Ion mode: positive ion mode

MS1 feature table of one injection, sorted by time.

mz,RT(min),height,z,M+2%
130.965,0.08,6.3e1,-,-
102.013,0.08,3.9e1,-,-
145.929,0.36,3.4e1,-,-
135.947,0.36,3.2e1,-,-
130.967,0.41,5.8e1,-,-
158.002,0.43,6.8e1,-,-
186.956,0.48,3.9e1,-,-
102.015,0.62,3.3e1,-,-
186.957,0.65,3.5e1,-,-
112.112,0.67,4.7e1,-,-
129.140,0.69,5.5e1,-,-
413.864,0.71,6.0e1,-,-
132.999,0.71,5.6e1,-,-
143.960,0.71,5.2e1,-,-
642.845,0.71,5.1e1,-,-
540.862,0.71,5.0e1,-,-
558.839,0.71,4.1e1,-,-
156.014,0.71,3.9e1,-,-
257.935,0.71,3.4e1,-,-
525.877,0.71,3.3e1,-,-
149.953,0.72,1.2e2,-,-
222.906,0.72,9.6e1,-,-
202.972,0.72,9.2e1,1,-
426.885,0.72,7.9e1,-,-
382.918,0.72,7.4e1,-,-
100.025,0.72,7.3e1,-,-
640.862,0.72,7.2e1,1,-
442.863,0.72,7.2e1,-,-
123.041,0.72,6.9e1,-,-
267.929,0.72,6.9e1,-,-
414.873,0.72,6.4e1,-,-
232.920,0.72,6.4e1,-,-
670.800,0.72,6.2e1,-,-
238.882,0.72,6.0e1,-,-
672.808,0.72,5.7e1,-,-
639.860,0.72,5.5e1,-,-
105.963,0.72,5.2e1,-,-
328.890,0.72,5.2e1,-,-
654.830,0.72,5.0e1,-,-
153.951,0.72,4.9e1,-,-
458.844,0.72,4.9e1,-,-
130.015,0.72,4.1e1,-,-
110.266,0.72,4.0e1,-,-
266.928,0.72,3.7e1,-,-
572.813,0.72,3.4e1,-,-
116.984,0.72,3.3e1,-,-
255.937,0.73,1.4e2,-,-
184.960,0.73,8.9e1,-,-
201.973,0.73,8.2e1,-,-
183.963,0.73,7.9e1,-,-
151.952,0.73,7.1e1,-,-
344.860,0.73,5.8e1,-,-
239.967,0.73,5.2e1,-,-
398.895,0.73,4.9e1,-,-
240.915,0.73,4.9e1,-,-
126.938,0.73,3.3e1,-,-
230.889,0.74,7.2e1,-,-
105.003,0.74,5.8e1,-,-
107.962,0.74,3.4e1,-,-
1216.374,0.79,1.3e2,-,-
376.801,0.79,1.2e2,-,-
778.609,0.79,6.1e1,-,-
526.739,0.79,1.2e2,-,-
952.479,0.79,1.1e2,-,-
442.785,0.79,8.7e1,-,-
702.611,0.80,1.2e2,-,-
868.526,0.80,1.2e2,-,-
348.771,0.83,1.2e2,-,-
171.018,0.83,1.0e2,-,-
133.062,0.83,9.5e1,-,-
106.051,0.83,9.0e1,-,-
105.112,0.84,1.3e2,-,-
104.402,0.84,1.1e2,-,-
322.965,0.84,9.4e1,-,-
313.791,0.84,7.2e1,-,-
101.070,0.84,5.4e1,-,-
642.948,0.85,5.2e1,-,-
102.054,0.85,1.0e2,-,-
604.997,0.85,6.9e1,-,-
247.054,0.85,5.0e1,-,-
159.076,0.86,1.1e2,-,-
176.105,0.86,9.0e1,-,-
127.038,0.88,6.1e1,-,-
563.214,0.89,4.9e1,-,-
249.035,0.89,4.6e1,-,-
263.083,0.90,5.5e1,-,-
405.001,0.90,5.0e1,-,-
442.949,0.90,3.3e1,-,-
516.991,0.92,1.4e2,-,-
265.017,0.92,4.3e1,-,-
783.182,0.93,1.2e2,1,-
489.180,0.93,1.2e2,-,-
859.092,0.93,9.6e1,-,-
1363.254,0.93,4.0e1,-,-
448.151,0.94,1.4e2,-,-
505.164,0.94,1.3e2,-,-
261.035,0.94,9.9e1,-,-
1227.317,0.94,9.7e1,-,-
279.044,0.94,9.6e1,-,-
541.115,0.94,8.4e1,-,-
360.144,0.94,8.3e1,-,-
109.028,0.94,3.5e1,-,-
348.065,0.95,1.4e2,-,-
238.035,0.95,1.2e2,-,-
441.086,0.95,1.2e2,-,-
261.031,0.95,1.1e2,-,-
365.092,0.95,9.9e1,-,-
182.030,0.95,8.9e1,-,-
651.220,0.95,8.6e1,-,-
705.162,0.95,7.7e1,-,-
384.069,0.95,6.5e1,-,-
946.220,0.95,6.3e1,-,-
821.135,0.95,5.4e1,-,-
115.038,0.95,5.0e1,-,-
405.008,0.95,4.1e1,-,-
836.105,0.95,3.3e1,-,-
304.147,0.95,3.3e1,-,-
177.038,0.96,8.0e1,-,-
249.035,0.96,6.3e1,-,-
377.040,0.96,6.3e1,-,-
999.141,0.96,5.6e1,-,-
307.084,0.96,5.4e1,-,-
838.104,0.96,5.1e1,-,-
157.014,0.96,4.3e1,-,-
189.039,0.96,4.1e1,-,-
559.072,0.96,3.9e1,-,-
397.032,0.96,6.2e1,-,-
197.046,0.96,3.7e1,-,-
495.004,0.97,8.5e1,-,-
230.987,0.98,1.1e2,-,-
157.010,1.01,3.3e1,-,-
397.034,1.05,3.9e1,-,-
175.024,1.06,3.9e1,-,-
482.096,1.06,3.8e1,-,-
543.119,1.09,1.3e2,1,-
482.100,1.12,4.5e1,-,-
482.091,1.18,5.1e1,-,-
129.019,1.18,3.7e1,-,-
141.017,1.18,7.8e1,-,-
177.039,1.18,7.0e1,-,-
130.050,1.20,5.2e1,-,-
113.964,1.21,6.9e1,-,-
158.001,1.23,3.9e1,-,-
143.960,1.24,3.3e1,-,-
182.029,1.25,4.4e1,-,-
348.062,1.29,1.2e2,-,-
130.970,1.29,4.6e1,-,-
115.038,1.29,4.5e1,-,-
205.032,1.29,3.8e1,-,-
128.952,1.32,4.3e1,-,-
189.036,1.32,3.6e1,-,-
124.040,1.33,5.4e1,-,-
113.964,1.34,9.3e1,-,-
158.002,1.35,3.8e1,-,-
158.962,1.37,6.6e1,-,-
130.965,1.37,3.8e1,-,-
277.028,1.38,7.6e1,-,-
162.022,1.41,5.0e1,-,-
133.031,1.42,8.3e1,-,-
233.056,1.42,8.1e1,-,-
162.018,1.42,5.7e1,-,-
251.064,1.42,3.5e1,-,-
483.095,1.42,3.4e1,-,-
150.057,1.43,1.3e2,-,-
721.012,1.43,4.2e1,-,-
974.168,1.45,1.1e2,1,36
705.054,1.45,8.7e1,-,-
1080.036,1.45,6.4e1,-,-
454.977,1.45,5.0e1,-,-
415.952,1.45,5.6e1,-,-
1079.038,1.45,3.9e1,-,-
1053.031,1.45,3.3e1,-,-
397.982,1.46,5.2e1,-,-
320.032,1.46,4.8e1,-,-
667.098,1.47,7.1e1,-,-
1024.114,1.47,4.5e1,-,-
482.094,1.49,1.3e2,-,-
664.087,1.49,7.7e1,-,-
665.073,1.49,4.2e1,-,-
315.990,1.49,3.5e1,-,-
692.012,1.50,6.7e1,-,-
625.973,1.51,3.8e1,-,-
661.085,1.51,3.3e1,-,-
412.944,1.52,4.2e1,-,-
248.948,1.52,3.6e1,-,-
413.949,1.53,8.7e1,-,-
810.939,1.53,3.8e1,-,-
789.989,1.53,3.4e1,1,-
694.011,1.54,6.4e1,-,-
694.020,1.55,6.7e1,-,-
625.981,1.55,3.8e1,-,-
677.050,1.56,1.3e2,-,-
695.018,1.56,6.2e1,-,-
1022.070,1.56,4.8e1,-,-
757.010,1.56,4.3e1,-,-
454.976,1.56,4.3e1,-,-
366.974,1.56,3.3e1,-,-
663.056,1.56,1.2e2,1,-
661.078,1.56,6.1e1,-,-
612.055,1.57,3.3e1,-,-
692.006,1.58,7.9e1,-,-
998.115,1.58,6.9e1,1,28
450.016,1.58,4.4e1,-,-
145.050,1.58,4.2e1,-,-
678.051,1.58,3.5e1,-,-
809.032,1.58,3.2e1,1,-
397.984,1.59,7.9e1,-,-
575.997,1.60,1.3e2,-,-
719.051,1.60,1.1e2,1,33
319.038,1.60,4.2e1,-,-
888.972,1.60,3.8e1,1,-
120.028,1.61,9.0e1,-,-
451.016,1.61,3.9e1,-,-
1102.021,1.62,6.6e1,1,-
1056.039,1.62,4.8e1,-,-
454.982,1.62,4.1e1,-,-
625.965,1.62,4.1e1,-,-
362.026,1.62,4.1e1,-,-
361.034,1.62,3.9e1,-,-
567.027,1.62,4.7e1,-,-
646.980,1.62,4.5e1,-,-
145.052,1.62,4.1e1,-,-
334.997,1.63,5.5e1,-,-
302.062,1.63,5.0e1,-,-
412.949,1.64,3.3e1,-,-
304.039,1.67,1.0e2,-,-
335.996,1.67,3.5e1,-,-
130.050,1.67,7.5e1,-,-
326.961,1.69,1.1e2,-,-
256.961,1.69,6.6e1,-,-
256.966,1.70,6.0e1,-,-
298.009,1.70,5.8e1,-,-
285.936,1.70,4.4e1,-,-
213.961,1.70,3.5e1,-,-
228.966,1.71,1.1e2,-,-
256.126,1.72,5.5e1,-,-
228.005,1.72,4.5e1,-,-
502.093,1.74,5.1e1,-,-
286.090,1.78,5.0e1,-,-
158.001,1.83,6.2e1,-,-
145.932,1.83,3.6e1,-,-
482.085,1.86,7.3e1,-,-
349.079,1.86,3.5e1,-,-
409.076,1.87,1.0e2,1,-
972.159,1.87,7.7e1,-,-
381.081,1.87,6.6e1,-,-
269.558,1.87,5.8e1,-,-
973.151,1.87,4.4e1,-,-
245.055,1.87,4.0e1,-,-
360.998,1.87,3.6e1,-,-
275.558,1.88,1.0e2,-,-
312.128,1.88,1.0e2,-,-
136.075,1.89,7.5e1,-,-
101.022,1.89,3.9e1,-,-
241.152,1.89,3.3e1,-,-
239.067,1.92,3.3e1,-,-
286.088,1.96,5.8e1,-,-
138.091,2.00,5.4e1,-,-
241.155,2.00,3.3e1,-,-
143.036,2.01,3.4e1,-,-
613.152,2.02,3.7e1,-,-
164.073,2.04,8.0e1,-,-
116.069,2.04,5.8e1,-,-
180.068,2.05,3.5e1,-,-
140.034,2.08,9.5e1,-,-
286.090,2.18,6.5e1,-,-
102.011,2.21,3.2e1,-,-
303.080,2.22,5.2e1,-,-
319.043,2.24,8.5e1,-,-
132.047,2.25,1.1e2,-,-
427.966,2.25,6.0e1,-,-
582.144,2.26,5.5e1,-,-
303.077,2.26,3.9e1,-,-
282.150,2.27,9.7e1,-,-
229.104,2.27,6.4e1,-,-
233.982,2.27,6.2e1,-,-
145.049,2.27,3.5e1,-,-
146.060,2.36,1.1e2,-,-
209.044,2.38,1.4e2,-,-
102.015,2.39,4.4e1,-,-
180.064,2.40,9.4e1,-,-
508.137,2.40,7.1e1,-,-
192.063,2.42,1.2e2,1,-
211.079,2.42,1.0e2,-,-
143.038,2.44,4.6e1,-,-
125.023,2.44,1.2e2,-,-
358.996,2.44,9.9e1,-,-
343.036,2.44,6.2e1,-,-
508.131,2.49,3.7e1,-,-
127.039,2.52,1.1e2,-,-
311.073,2.52,7.5e1,-,-
327.041,2.52,6.2e1,-,-
461.950,2.53,5.4e1,-,-
109.028,2.53,3.3e1,-,-
241.051,2.55,1.2e2,-,-
167.090,2.56,9.4e1,-,-
102.011,2.60,3.4e1,-,-
158.082,2.64,7.3e1,-,-
358.080,2.64,4.6e1,-,-
252.068,2.64,4.2e1,-,-
282.975,2.73,9.9e1,-,-
508.991,2.73,4.3e1,-,-
225.073,2.73,3.6e1,-,-
228.050,2.74,5.8e1,-,-
182.045,2.74,4.7e1,-,-
114.970,2.78,3.3e1,-,-
130.967,2.79,9.1e1,-,-
238.092,2.82,1.3e2,1,-
174.970,2.82,6.3e1,-,-
225.071,2.82,5.7e1,-,-
314.005,2.82,5.4e1,-,-
375.033,2.82,3.3e1,-,-
188.110,2.82,1.2e2,-,-
400.133,2.83,9.5e1,-,-
355.101,2.86,8.8e1,-,-
186.959,2.91,6.1e1,-,-
128.951,2.95,7.0e1,-,-
285.994,2.97,5.8e1,-,-
244.972,2.98,4.2e1,-,-
239.146,3.03,3.8e1,-,-
186.957,3.05,6.8e1,-,-
154.986,3.06,3.5e1,-,-
130.967,3.12,1.1e2,-,-
158.002,3.12,1.1e2,-,-
186.954,3.13,5.9e1,-,-
393.150,3.13,3.5e1,-,-
334.030,3.15,4.6e1,-,-
250.145,3.15,5.5e1,-,-
155.033,3.18,7.9e1,-,-
382.014,3.18,7.8e1,-,-
339.983,3.18,6.7e1,-,-
381.008,3.18,5.0e1,-,-
398.057,3.18,3.5e1,-,-
370.065,3.18,3.3e1,-,-
137.023,3.19,3.5e1,-,-
413.133,3.20,5.6e1,-,-
426.017,3.20,4.6e1,-,-
205.094,3.21,1.2e2,-,-
211.060,3.21,4.9e1,-,-
102.013,3.22,4.9e1,-,-
186.957,3.28,7.0e1,-,-
732.246,3.29,5.6e1,1,-
283.171,3.32,4.4e1,-,-
1042.105,3.33,6.4e1,-,-
383.129,3.33,4.8e1,-,-
306.022,3.33,4.6e1,-,-
547.018,3.33,3.6e1,-,-
498.155,3.34,1.3e2,-,-
422.013,3.34,1.3e2,-,-
1040.093,3.34,8.7e1,-,-
623.156,3.34,7.3e1,-,-
753.059,3.34,7.0e1,-,-
138.127,3.34,6.1e1,-,-
423.021,3.34,5.8e1,-,-
234.096,3.34,5.6e1,-,-
518.060,3.34,5.5e1,-,-
998.054,3.34,5.3e1,-,-
532.057,3.34,4.8e1,-,-
546.019,3.34,3.3e1,-,-
393.060,3.35,6.5e1,1,-
1011.140,3.35,5.7e1,-,-
449.056,3.35,5.0e1,-,-
131.070,3.35,4.6e1,-,-
352.083,3.35,3.2e1,-,-
211.058,3.37,7.1e1,-,-
102.016,3.38,4.6e1,-,-
353.991,3.41,5.0e1,-,-
411.076,3.42,7.7e1,-,-
353.998,3.42,4.7e1,-,-
440.029,3.42,1.2e2,1,-
130.966,3.47,1.0e2,-,-
141.959,3.48,9.5e1,-,-
186.957,3.48,6.9e1,-,-
757.197,3.54,1.3e2,-,-
757.186,3.55,1.4e2,-,-
128.952,3.60,7.0e1,-,-
102.016,3.63,4.1e1,-,-
193.049,3.65,5.6e1,-,-
186.954,3.70,6.8e1,-,-
422.126,3.73,1.2e2,-,-
649.064,3.73,3.7e1,1,-
1137.247,3.74,6.9e1,1,-
399.996,3.74,4.5e1,-,-
154.988,3.75,4.0e1,-,-
186.957,3.79,7.1e1,-,-
236.131,3.81,7.2e1,-,-
799.178,3.81,3.4e1,-,-
425.073,3.82,1.4e2,-,-
207.415,3.82,1.0e2,-,-
378.015,3.82,9.4e1,-,-
414.072,3.82,9.0e1,-,-
325.104,3.82,8.8e1,-,-
418.157,3.82,8.8e1,-,-
602.074,3.82,8.5e1,-,-
432.173,3.82,8.3e1,-,-
609.122,3.82,8.0e1,-,-
599.137,3.82,7.1e1,-,-
531.159,3.82,5.6e1,-,-
482.040,3.82,4.5e1,-,-
550.170,3.82,3.9e1,-,-
